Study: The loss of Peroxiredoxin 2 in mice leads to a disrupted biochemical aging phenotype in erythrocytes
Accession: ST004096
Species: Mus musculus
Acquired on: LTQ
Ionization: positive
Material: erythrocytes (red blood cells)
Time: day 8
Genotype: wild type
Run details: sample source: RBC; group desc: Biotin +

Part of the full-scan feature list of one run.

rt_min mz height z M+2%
5.74 524.4 1.1e5 - -
5.74 548.1 6.2e5 1 11
5.74 790.3 1.5e5 1 -
5.74 553.5 1.1e5 1 -
5.74 399.1 9.7e4 1 -
5.76 411.1 1.4e5 - -
5.76 822.6 1.0e5 - -
5.76 804.5 4.5e5 1 -
5.77 839.6 1.5e5 1 -
5.78 440.1 4.9e5 1 -
5.78 439.4 1.1e5 - -
5.78 782.5 5.4e5 - -
5.78 482.0 1.2e5 - -
5.79 370.1 2.3e5 1 -
5.80 484.2 1.9e6 1 6
5.80 489.4 3.5e5 1 -
5.80 783.5 3.0e5 1 -
5.80 525.9 1.1e5 1 -
5.82 740.3 2.6e5 1 17
5.82 868.6 9.3e4 1 -
5.84 811.4 3.1e5 - -
5.84 826.6 1.6e5 - -
5.84 426.1 1.6e5 - -
5.84 825.6 1.2e5 - -
5.84 412.0 1.2e5 - -
5.84 431.3 1.1e5 1 -
5.84 370.1 3.9e5 1 -
5.86 102.2 5.0e5 1 -
5.86 130.2 1.2e5 - -
5.86 834.5 1.1e5 - -
5.87 809.6 2.4e5 1 -
5.87 453.9 1.8e5 - -
5.87 830.6 1.4e5 1 -
5.88 860.5 9.0e4 1 -
5.89 449.3 1.5e5 - -
5.90 407.0 2.9e5 - -
5.90 498.2 2.0e5 1 13
5.90 422.1 1.0e5 - -
5.91 391.0 3.0e6 1 6
5.91 797.5 2.5e6 1 -
